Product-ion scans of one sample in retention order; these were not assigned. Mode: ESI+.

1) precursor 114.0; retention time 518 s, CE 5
5 to 20%: 51.9, 65.4, 68.3, 75.4, 87.1, 89.4, 90.2, 92.6 | 20 to 50%: 55.9, 77.5, 79.5, 100.3, 114.1 | over 50%: 57.1, 58.8, 110.0

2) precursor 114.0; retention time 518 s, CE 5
20 to 50%: 68.2, 89.4, 114.0 | over 50%: 67.2, 77.3

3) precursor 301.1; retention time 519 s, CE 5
5 to 20%: 55.3, 85.0, 114.9, 123.0, 134.8, 137.9, 147.4, 155.9, 164.3, 168.8, 172.5, 239.8, 253.2, 277.3, 280.0, 296.0, 301.1 | 20 to 50%: 52.5, 86.3, 89.9, 121.7, 248.8, 266.5, 271.6, 274.1, 281.8, 301.2 | over 50%: 56.4, 65.2, 67.6, 129.7, 130.8, 191.8, 207.0, 265.1, 301.1

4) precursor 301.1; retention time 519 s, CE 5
5 to 20%: 83.3, 203.4, 247.2, 264.4, 273.7, 301.2, 301.2, 301.2 | 20 to 50%: 90.5 | over 50%: 279.1

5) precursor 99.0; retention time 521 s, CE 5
20 to 50%: 56.4, 90.0 | over 50%: 53.2, 58.9, 81.8

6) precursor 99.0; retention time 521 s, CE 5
20 to 50%: 61.1, 86.3, 93.8, 99.1 | over 50%: 60.2

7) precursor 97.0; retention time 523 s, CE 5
up to 5%: 50.6, 60.2, 61.6, 64.1, 69.0, 76.5, 89.3 | 5 to 20%: 64.2, 65.1, 69.9, 70.0, 84.7 | 20 to 50%: 57.6 | over 50%: 60.1

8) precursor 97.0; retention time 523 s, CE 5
over 50%: 51.3

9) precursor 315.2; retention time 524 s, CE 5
5 to 20%: 121.1, 169.0, 184.2, 199.2, 270.9 | 20 to 50%: 51.9, 59.2, 59.8, 61.5, 62.0, 68.4, 73.7, 100.0, 126.5, 126.8, 128.4, 130.5, 155.9, 173.9, 232.1, 248.9, 279.8, 288.4, 288.8, 290.2, 291.7, 296.8, 297.0, 298.2, 309.3 | over 50%: 68.6, 74.9, 81.8, 214.6, 278.8, 315.2

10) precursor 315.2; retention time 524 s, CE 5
5 to 20%: 55.7, 83.2, 140.9, 153.9, 164.9, 165.0, 207.8, 211.1, 231.6, 233.5, 236.5, 255.2, 255.9, 259.6, 269.0, 278.6, 284.2, 300.4 | 20 to 50%: 191.1, 239.5, 255.7, 312.4 | over 50%: 315.2, 315.2

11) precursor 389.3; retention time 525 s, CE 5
5 to 20%: 107.0, 189.8, 204.0, 235.0, 263.3 | 20 to 50%: 68.7, 70.1, 97.3, 99.8, 102.3, 122.9, 148.7, 170.3, 196.0, 221.7, 230.5, 255.2, 288.1, 322.3, 322.5, 331.5, 346.4, 349.4, 380.6 | over 50%: 66.9, 77.4, 88.8, 91.4, 120.9, 152.5, 186.5, 212.8, 292.3, 319.1, 379.6, 389.3

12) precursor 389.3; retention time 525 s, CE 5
5 to 20%: 53.5, 88.8, 133.1, 144.0, 248.6, 252.6, 263.8, 264.6, 269.4, 270.1, 277.5, 279.0, 280.3, 285.8, 320.0, 332.1, 346.0, 347.9, 354.8, 371.6, 389.1 | 20 to 50%: 58.3, 149.0, 273.9, 310.4, 319.2, 375.5 | over 50%: 180.6, 389.3

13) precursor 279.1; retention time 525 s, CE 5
up to 5%: 59.8, 61.6, 77.8, 98.2, 99.5, 123.0, 129.9, 142.4, 148.6, 165.2, 173.1, 182.5, 192.0, 199.4, 200.2, 204.4, 219.0, 233.8, 237.8, 240.9, 264.2, 279.1 | 5 to 20%: 62.1, 62.6, 70.6, 112.9, 140.8, 147.4, 180.6, 200.5, 201.0, 206.6, 226.8, 233.7, 239.3 | over 50%: 279.1

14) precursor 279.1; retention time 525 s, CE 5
up to 5%: 91.1, 116.8, 130.9, 151.5, 174.1, 183.0, 202.1, 202.2, 209.4, 211.6, 219.1, 235.1, 244.2, 252.0, 257.1, 260.1, 267.9, 279.2 | 5 to 20%: 129.1, 146.6, 173.1, 202.0, 217.0, 269.5, 270.2 | 20 to 50%: 201.0 | over 50%: 279.1

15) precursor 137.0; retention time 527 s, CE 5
5 to 20%: 58.0, 72.7, 92.1, 123.2 | 20 to 50%: 66.9, 70.3, 71.7, 90.2, 112.1, 114.4 | over 50%: 61.5, 97.0, 99.0, 137.0, 137.2

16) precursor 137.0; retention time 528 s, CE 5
20 to 50%: 63.0, 97.0, 99.0, 107.3, 108.3, 133.3, 133.8, 137.1 | over 50%: 98.0, 137.0

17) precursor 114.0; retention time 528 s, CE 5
5 to 20%: 59.6, 69.5, 113.8 | 20 to 50%: 66.6, 73.0, 77.0 | over 50%: 53.9, 53.9, 64.9

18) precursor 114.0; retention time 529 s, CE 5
20 to 50%: 80.7, 81.6 | over 50%: 75.0, 114.1

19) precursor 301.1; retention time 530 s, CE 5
5 to 20%: 51.9, 55.3, 76.5, 105.1, 112.8, 142.0, 143.0, 170.8, 173.0, 182.5, 188.4, 189.2, 222.7, 235.1, 235.2, 248.4, 256.9, 262.3, 285.3 | 20 to 50%: 55.0, 90.5, 121.2, 137.0, 144.3, 152.9, 154.4, 171.7, 177.4, 190.1, 229.4 | over 50%: 57.4, 65.3, 88.9, 186.6, 288.1, 301.1

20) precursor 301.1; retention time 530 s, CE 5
5 to 20%: 80.1, 276.0, 292.8 | 20 to 50%: 82.7, 109.4, 135.0, 140.1, 207.6, 212.2, 225.4, 225.9, 258.0, 282.9, 301.1, 301.2 | over 50%: 147.9, 301.1

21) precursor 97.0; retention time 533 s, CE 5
20 to 50%: 80.1, 83.9 | over 50%: 78.8, 84.3

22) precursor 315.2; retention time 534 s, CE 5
20 to 50%: 55.8, 66.4, 80.4, 82.0, 91.0, 112.7, 120.4, 147.1, 171.9, 172.2, 179.7, 183.8, 186.1, 189.2, 198.7, 203.0, 204.6, 208.6, 236.3, 245.8, 253.4, 264.1, 265.8, 270.2, 304.8, 309.9, 310.6, 315.1 | over 50%: 54.9, 106.1, 157.9, 179.7, 204.6, 224.8, 253.8, 315.2

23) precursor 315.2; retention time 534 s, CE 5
5 to 20%: 188.9, 294.7, 308.0 | 20 to 50%: 101.6, 194.9, 246.2, 257.2, 258.2, 263.4, 273.1, 283.6, 311.2, 315.1, 315.2, 315.5 | over 50%: 182.9, 198.0, 315.2

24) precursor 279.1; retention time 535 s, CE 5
up to 5%: 62.6, 66.4, 67.2, 69.6, 85.9, 108.2, 114.3, 115.0, 130.1, 162.1, 168.5, 178.2, 187.9, 188.9, 214.6, 216.0, 236.0, 243.9, 279.1 | 5 to 20%: 56.4, 71.7, 106.1, 160.6, 165.4, 186.7, 193.1, 202.1, 214.9, 215.0, 221.7, 227.8, 235.0, 244.5, 262.1 | 20 to 50%: 201.0 | over 50%: 279.1

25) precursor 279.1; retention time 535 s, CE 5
up to 5%: 52.2, 55.6, 56.3, 58.4, 63.1, 94.9, 152.5, 158.6, 171.0, 188.3, 199.0, 202.1, 202.2, 225.9, 239.5, 241.9, 248.1, 250.0, 261.0, 279.0, 279.1, 279.4 | 5 to 20%: 94.8, 202.6, 235.0 | 20 to 50%: 201.0 | over 50%: 279.1

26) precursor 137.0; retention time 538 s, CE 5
20 to 50%: 52.8, 56.8, 57.5, 63.0, 64.8, 70.9, 72.7, 78.7, 86.0, 95.6, 98.0, 99.0, 99.5, 129.3, 129.7, 133.9, 137.3 | over 50%: 58.0, 59.4, 70.8, 82.6, 96.1, 97.0, 112.6, 137.0

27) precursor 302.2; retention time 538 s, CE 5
5 to 20%: 130.4 | 20 to 50%: 54.1, 67.7, 84.5, 92.7, 95.5, 154.0, 178.3, 188.5, 213.9, 223.1, 269.0, 278.7, 302.1, 302.2, 302.2 | over 50%: 162.0, 177.2, 234.8, 246.2

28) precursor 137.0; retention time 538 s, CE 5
20 to 50%: 74.2, 98.0, 98.0, 99.0, 121.0 | over 50%: 77.0, 97.0, 137.0

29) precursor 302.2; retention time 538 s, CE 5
20 to 50%: 71.3, 188.3, 203.1, 229.1, 249.7, 302.1, 302.2 | over 50%: 72.2, 74.1, 249.0, 258.7, 288.1, 302.2

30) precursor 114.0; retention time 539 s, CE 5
5 to 20%: 53.8, 57.8, 64.0, 83.6 | 20 to 50%: 97.8, 103.5, 114.0 | over 50%: 93.9, 101.5

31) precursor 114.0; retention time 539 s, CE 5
20 to 50%: 69.1, 71.3, 114.0 | over 50%: 71.1, 93.7, 114.1

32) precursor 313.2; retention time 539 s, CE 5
5 to 20%: 60.7, 84.1, 86.0, 107.1, 116.1, 168.1, 212.2, 229.0, 235.2, 253.0, 255.9, 300.9, 311.3, 313.2 | 20 to 50%: 50.9, 99.6, 103.9, 105.4, 107.8, 120.7, 141.4, 143.2, 164.8, 183.6, 227.6, 269.3, 278.8, 299.5, 313.2 | over 50%: 61.6, 76.7, 83.7, 99.8, 257.7, 261.8, 313.2

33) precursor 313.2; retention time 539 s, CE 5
5 to 20%: 59.1, 88.8, 98.9, 99.0, 105.9, 109.1, 131.8, 151.0, 152.4, 172.0, 198.0, 201.0, 228.6, 233.9, 280.1, 310.0, 313.1 | 20 to 50%: 111.2, 268.4, 305.5 | over 50%: 194.2, 313.2

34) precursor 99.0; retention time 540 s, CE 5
5 to 20%: 51.5, 52.8, 55.6, 65.7, 70.2, 79.6, 80.6, 93.4 | 20 to 50%: 54.4, 60.6, 68.5, 78.5, 83.2, 90.0 | over 50%: 94.7

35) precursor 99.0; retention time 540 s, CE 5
over 50%: 83.3, 99.0

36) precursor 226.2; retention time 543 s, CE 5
5 to 20%: 79.9, 94.0, 131.9, 135.1, 165.2, 172.1 | 20 to 50%: 50.2, 50.7, 51.6, 84.0, 88.0, 91.3, 97.1, 102.7, 110.0, 131.1, 132.2, 143.9, 156.7, 163.3, 171.3, 172.6, 173.4, 189.9, 202.4, 211.2, 219.6, 226.2, 226.2 | over 50%: 75.8, 101.1, 127.2, 169.3, 180.2, 202.9, 208.2

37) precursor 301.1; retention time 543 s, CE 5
20 to 50%: 113.9, 122.0, 130.8, 156.1, 168.2, 174.2, 253.5, 301.2 | over 50%: 147.3, 193.6, 214.7, 301.1

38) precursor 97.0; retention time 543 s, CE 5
over 50%: 86.0

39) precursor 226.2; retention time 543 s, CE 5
20 to 50%: 59.1, 59.7, 64.2, 100.0, 143.9, 156.9, 180.2, 188.9, 191.5, 199.7, 208.2 | over 50%: 208.2, 226.2

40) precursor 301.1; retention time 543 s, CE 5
5 to 20%: 157.8, 223.0, 267.0 | 20 to 50%: 62.5, 214.8, 231.1, 241.0, 242.9, 283.9, 301.1 | over 50%: 235.1, 301.1

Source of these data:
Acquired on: Waters SYNAPT G2-S
